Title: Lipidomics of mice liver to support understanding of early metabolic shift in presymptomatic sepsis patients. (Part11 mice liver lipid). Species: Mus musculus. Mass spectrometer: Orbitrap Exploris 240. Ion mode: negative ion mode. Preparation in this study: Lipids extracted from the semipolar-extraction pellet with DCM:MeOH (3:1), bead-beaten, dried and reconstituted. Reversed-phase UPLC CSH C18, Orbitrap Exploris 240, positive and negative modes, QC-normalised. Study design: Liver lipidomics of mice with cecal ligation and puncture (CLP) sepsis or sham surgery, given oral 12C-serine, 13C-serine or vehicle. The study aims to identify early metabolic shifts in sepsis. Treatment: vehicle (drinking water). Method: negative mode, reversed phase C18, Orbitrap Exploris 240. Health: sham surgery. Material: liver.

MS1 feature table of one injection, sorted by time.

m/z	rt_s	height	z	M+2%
512.166	396	1.2e5	-	-
579.224	396	1.0e5	-	-
352.854	396	9.4e4	-	-
250.847	396	8.8e4	-	-
246.965	396	8.8e4	-	-
231.918	396	8.7e4	-	-
609.258	396	8.1e4	-	-
931.678	397	4.6e5	1	26
563.334	397	4.2e5	1	18
440.889	397	4.2e5	-	-
311.169	397	3.4e5	1	-
545.347	397	3.2e5	1	-
610.254	397	3.2e5	1	38
310.931	397	2.5e5	-	-
530.271	397	2.5e5	1	-
248.960	397	2.5e5	-	-
519.327	397	2.2e5	1	-
514.275	397	2.1e5	1	-
343.994	397	2.0e5	-	-
531.238	397	1.9e5	-	-
544.194	397	1.8e5	-	-
605.381	397	1.7e5	-	-
226.966	397	1.4e5	-	-
778.515	397	1.4e5	1	54
545.233	397	1.4e5	-	-
575.357	397	1.4e5	-	-
277.184	397	1.3e5	-	-
561.374	397	1.2e5	-	-
638.834	397	1.1e5	-	-
274.960	397	1.1e5	-	-
530.239	397	1.0e5	-	-
563.227	397	1.0e5	-	-
541.234	397	9.2e4	-	-
446.906	397	9.2e4	-	-
918.500	397	9.0e4	-	-
316.887	397	9.0e4	-	-
530.354	397	8.9e4	-	-
265.148	397	8.3e4	-	-
975.686	397	7.9e4	-	-
421.226	398	4.8e5	1	-
288.936	398	4.1e5	1	-
239.949	398	3.9e5	-	-
235.926	398	3.8e5	-	-
215.868	398	3.2e5	-	-
531.350	398	3.1e5	1	-
372.901	398	2.9e5	-	-
217.865	398	2.4e5	-	-
508.875	398	2.0e5	-	-
570.846	398	1.9e5	-	-
599.228	398	1.8e5	-	-
339.200	398	1.5e5	-	-
529.238	398	1.5e5	-	-
252.927	398	1.2e5	-	-
528.237	398	1.1e5	-	-
544.232	398	1.1e5	-	-
833.591	398	1.1e5	1	-
529.279	398	1.0e5	-	-
561.226	398	1.0e5	-	-
930.681	398	1.0e5	-	-
321.904	398	9.7e4	-	-
246.852	398	9.3e4	-	-
367.906	398	9.1e4	-	-
533.240	398	9.1e4	-	-
504.246	398	9.0e4	-	-
291.200	398	8.2e4	-	-
887.670	398	4.7e5	1	25
225.897	398	2.6e5	-	-
502.859	398	1.8e5	-	-
560.212	398	1.7e5	-	-
544.350	398	1.5e5	-	-
229.921	398	1.4e5	-	-
239.903	398	1.4e5	-	-
566.247	398	1.3e5	-	-
525.239	398	1.0e5	-	-
365.884	398	1.0e5	-	-
227.894	398	9.1e4	-	-
307.937	398	8.8e4	-	-
504.135	399	8.3e4	-	-
593.334	400	2.0e5	1	-
208.977	400	1.7e5	-	-
737.536	400	1.5e5	-	-
945.513	400	1.0e5	-	-
815.555	401	3.3e5	1	-
877.524	401	2.0e5	1	-
1178.462	401	1.7e5	1	-
306.937	401	1.3e5	-	-
1246.450	401	8.3e4	-	-
883.538	401	8.2e4	-	-
1116.493	402	2.6e5	1	-
492.361	402	1.7e5	-	-
976.506	402	9.6e4	1	-
341.049	402	8.5e4	-	-
992.487	402	7.9e4	-	-
223.028	402	2.8e5	-	-
313.078	402	2.6e5	1	-
1033.531	402	1.0e5	-	-
877.126	402	9.5e4	1	75
1054.459	402	8.4e4	1	-
239.949	403	3.7e5	-	-
1037.493	403	2.8e5	-	-
231.932	403	2.6e5	-	-
1055.535	403	2.4e5	1	-
205.988	403	1.6e5	-	-
1109.475	403	1.3e5	-	-
522.195	403	1.3e5	-	-
987.478	403	9.4e4	-	-
1039.488	403	9.4e4	-	-
828.567	403	8.7e4	-	-
940.162	404	5.3e5	1	56
939.161	404	5.1e5	-	-
491.359	404	4.1e5	-	-
877.214	404	3.5e5	1	64
712.492	404	3.4e5	1	-
1041.487	404	2.5e5	1	-
727.107	404	4.8e5	1	62
984.540	404	2.5e5	1	-
998.493	404	2.1e5	-	-
1000.490	404	1.2e5	1	-
803.195	404	9.1e4	-	-
212.894	404	8.6e4	-	-
843.534	405	3.0e5	1	-
966.542	405	1.4e5	-	-
880.214	405	1.3e5	-	-
212.637	405	9.8e4	-	-
212.644	406	1.6e5	-	-
227.494	406	8.9e4	-	-
203.074	406	2.1e5	-	-
730.106	406	1.4e5	-	-
863.538	406	1.3e5	-	-
344.135	406	1.1e5	-	-
203.087	407	4.5e5	-	-
201.071	407	1.9e5	-	-
790.542	407	1.8e5	1	-
999.494	407	1.5e5	-	-
983.526	407	1.4e5	-	-
729.507	408	5.1e5	1	-
867.549	408	4.7e5	-	-
802.127	408	1.1e5	-	-
842.531	409	5.5e5	-	-
934.521	409	4.5e5	1	-
607.328	409	2.7e5	1	-
377.273	409	1.4e5	-	-
806.495	409	1.3e5	1	-
449.312	409	1.1e5	-	-
770.512	409	8.9e4	-	-
1004.489	409	8.6e4	-	-
803.105	409	5.2e5	1	56
964.540	409	4.5e5	1	-
1080.529	409	1.5e5	1	-
1095.502	409	9.5e4	-	-
801.126	409	9.2e4	-	-
868.465	409	8.3e4	-	-
908.518	410	4.1e5	-	-
982.524	410	3.8e5	-	-
897.153	410	3.5e5	1	18
1054.522	410	1.6e5	-	-
465.247	410	1.5e5	-	-
371.065	410	1.3e5	-	-
297.047	410	1.3e5	-	-
417.207	410	7.9e4	-	-
1110.476	411	3.2e5	1	30
1116.493	411	2.7e5	1	-
970.493	411	2.6e5	1	51
1002.507	411	1.9e5	1	-
1038.481	411	1.7e5	1	53
976.505	411	1.6e5	1	-
997.503	411	1.4e5	-	-
1032.528	411	1.4e5	-	-
816.567	411	1.1e5	-	-
1106.467	411	8.6e4	1	-
347.020	411	8.2e4	-	-
1178.463	411	1.6e5	1	31
1064.485	411	1.5e5	1	-
910.514	411	1.3e5	1	-
1246.451	411	8.3e4	-	-
750.529	412	2.4e5	1	-
909.522	412	1.5e5	-	-
239.903	412	8.1e4	-	-
1007.148	413	1.3e5	1	99
992.487	413	9.6e4	1	41
1184.482	413	9.2e4	-	-
346.018	413	5.0e5	-	-
814.560	413	4.7e5	-	-
252.997	413	2.8e5	-	-
271.007	413	2.0e5	-	-
709.482	413	1.4e5	-	-
565.281	413	1.2e5	-	-
929.132	413	8.3e4	1	92
204.974	414	2.3e5	-	-
341.049	415	4.2e5	-	-
271.921	415	8.6e4	-	-
313.054	416	9.4e4	-	-
228.960	417	2.4e5	-	-
1136.491	417	1.6e5	-	-
996.498	417	1.5e5	-	-
885.550	417	1.3e5	1	-
1028.524	417	1.1e5	-	-
968.174	417	9.1e4	-	-
755.523	417	8.2e4	-	-
1012.550	418	3.9e5	1	21
868.551	418	2.7e5	1	17
878.126	418	1.2e5	1	53
969.173	418	1.0e5	1	39
967.174	418	9.1e4	-	-
211.949	418	9.0e4	-	-
1038.550	418	8.9e4	1	-
986.470	419	2.0e5	-	-
990.556	419	1.5e5	1	38
257.955	419	9.7e4	-	-
866.547	419	5.2e5	-	-
928.538	419	2.7e5	1	21
960.536	419	1.7e5	1	-
1018.496	419	1.1e5	1	-
1081.545	419	1.0e5	-	-
1137.494	419	8.8e4	1	-
892.487	419	8.0e4	1	42
1074.521	420	5.1e5	1	23
924.499	420	2.3e5	1	-
1142.509	420	1.8e5	1	26
893.565	420	1.7e5	1	-
877.125	420	1.4e5	-	-
306.937	420	1.4e5	-	-
950.499	420	1.3e5	1	-
1204.478	420	1.2e5	-	-
932.496	420	1.1e5	1	-
872.483	420	9.4e4	1	-
300.013	420	8.1e4	-	-
954.477	420	8.0e4	1	-
762.507	421	4.5e5	-	-
918.481	421	4.3e5	1	18
750.506	421	1.6e5	1	-
987.474	421	1.4e5	-	-
229.874	421	1.3e5	-	-
1054.458	421	1.1e5	-	-
1010.555	421	8.7e4	-	-
371.066	421	8.4e4	-	-
239.949	421	1.7e5	-	-
502.137	421	1.6e5	-	-
979.449	421	1.2e5	-	-
512.166	421	1.1e5	-	-
217.866	421	1.1e5	-	-
504.135	421	1.0e5	-	-
225.897	421	9.0e4	-	-
1024.507	421	8.6e4	-	-
297.047	422	1.2e5	-	-
229.921	422	8.7e4	-	-
803.195	422	8.4e4	-	-
712.492	423	3.3e5	1	-
215.868	423	1.3e5	-	-
492.109	423	9.3e4	1	-
254.956	424	1.8e5	-	-
700.492	425	9.5e4	1	-
248.960	425	8.3e4	-	-
242.943	426	3.5e5	-	-
288.936	426	2.0e5	1	18
440.889	426	2.0e5	-	-
372.901	426	1.6e5	-	-
261.892	426	1.2e5	-	-
257.819	426	1.1e5	-	-
434.872	426	1.0e5	-	-
570.846	426	1.0e5	-	-
310.931	426	1.5e5	-	-
378.918	426	1.2e5	-	-
947.177	426	1.2e5	1	-
508.876	426	1.1e5	-	-
844.532	427	3.0e5	-	-
207.837	427	1.8e5	-	-
205.840	427	1.7e5	-	-
294.885	427	1.1e5	-	-
248.900	427	9.4e4	-	-
502.859	427	9.3e4	-	-
898.087	428	4.5e5	1	45
219.845	428	4.2e5	-	-
906.118	428	4.1e5	1	75
896.089	428	3.8e5	1	-
221.842	428	2.7e5	-	-
701.297	428	2.2e5	1	25
859.198	428	1.8e5	1	73
916.147	428	1.1e5	1	56
888.060	428	1.1e5	-	-
720.222	428	1.0e5	1	43
912.518	428	8.9e4	1	-
263.889	428	8.1e4	-	-
937.176	428	1.3e5	1	71
255.822	428	1.1e5	-	-
974.487	428	1.0e5	1	-
732.497	428	8.1e4	1	-
790.539	429	3.9e5	1	13
906.502	429	1.6e5	1	-
845.535	429	1.4e5	-	-
494.106	429	8.4e4	-	-
1037.497	430	7.9e4	-	-
1083.495	430	4.4e5	1	19
1021.523	430	3.9e5	1	-
1151.481	430	1.7e5	1	-
1092.494	430	1.1e5	-	-
1167.448	430	9.1e4	1	-
1089.511	430	8.6e4	1	-
1001.518	431	4.1e5	1	-
983.517	431	3.2e5	1	-
943.506	431	2.0e5	1	30
1005.493	431	1.5e5	-	-
973.522	431	1.4e5	-	-
963.538	431	1.3e5	1	-
1086.477	431	1.3e5	1	-
999.527	431	1.3e5	-	-
946.499	431	1.3e5	-	-
1099.462	431	1.2e5	-	-
884.518	431	1.2e5	-	-
864.164	431	1.2e5	-	-
893.156	431	1.2e5	1	-
1154.464	431	1.1e5	-	-
585.328	432	4.7e5	1	25
878.523	432	3.0e5	-	-
969.511	432	1.6e5	1	-
554.479	432	1.3e5	-	-
865.162	432	1.1e5	-	-
571.469	432	9.4e4	-	-
277.184	432	8.5e4	-	-
1024.504	432	3.5e5	1	-
231.932	432	2.8e5	-	-
817.158	432	2.5e5	1	73
343.994	432	1.6e5	-	-
727.107	432	1.4e5	1	-
861.550	432	1.4e5	1	-
820.466	432	1.2e5	-	-
1030.467	432	9.5e4	-	-
985.472	432	9.3e4	-	-
911.527	432	9.2e4	-	-
1022.422	432	8.4e4	-	-
818.531	433	2.7e5	-	-
421.226	433	1.9e5	-	-
877.215	433	1.3e5	1	-
984.467	433	9.1e4	-	-
959.526	433	8.3e4	-	-
492.362	434	1.7e5	-	-
1031.540	434	1.2e5	-	-
907.430	434	1.1e5	-	-
826.477	434	3.0e5	-	-
297.047	434	1.7e5	-	-
371.066	434	1.5e5	-	-
957.521	435	5.5e5	-	-
817.534	435	3.0e5	-	-
203.074	435	2.1e5	-	-
221.391	435	1.0e5	-	-
203.087	436	5.2e5	-	-
910.524	436	2.0e5	-	-
227.496	436	1.5e5	-	-
206.643	436	1.3e5	-	-
449.312	436	9.3e4	-	-
879.215	436	8.9e4	-	-
896.553	436	2.9e5	-	-
201.071	436	2.0e5	-	-
1027.226	436	1.0e5	-	-
762.625	437	2.3e5	-	-
941.543	437	1.4e5	-	-
594.123	437	1.2e5	-	-
206.638	437	9.1e4	-	-
819.533	438	1.6e5	-	-
686.485	438	2.6e5	-	-
803.196	438	1.8e5	-	-
804.197	439	1.5e5	-	-
949.440	439	1.3e5	1	-
877.215	439	1.0e5	-	-
491.359	440	4.3e5	-	-
862.433	440	1.4e5	-	-
825.503	440	1.3e5	-	-
834.526	440	9.3e4	-	-
860.475	441	4.2e5	1	-
876.490	441	2.7e5	1	-
911.569	441	2.6e5	1	-
846.471	441	2.5e5	1	-
958.524	441	1.8e5	-	-
940.540	441	1.8e5	-	-
976.430	441	9.3e4	-	-
898.483	441	4.4e5	1	-
685.481	441	4.4e5	-	-
962.535	441	2.8e5	1	-
896.487	441	2.6e5	1	-
925.485	441	2.1e5	-	-
879.526	441	1.4e5	1	-
978.510	441	1.1e5	-	-
1024.504	442	3.4e5	1	-
820.466	442	2.7e5	1	42
1022.423	442	1.7e5	1	-
1028.440	442	1.5e5	1	-
966.470	442	1.2e5	1	-
843.550	443	2.9e5	-	-
884.517	443	1.7e5	-	-
882.452	443	1.6e5	-	-
746.513	443	1.3e5	-	-
1056.531	443	8.1e4	-	-
960.453	443	4.6e5	1	-
1086.475	443	1.2e5	-	-
907.433	443	1.1e5	-	-
946.494	443	1.0e5	-	-
207.976	444	2.3e5	-	-
607.328	444	1.6e5	-	-
239.949	444	1.2e5	-	-
215.868	444	1.1e5	-	-
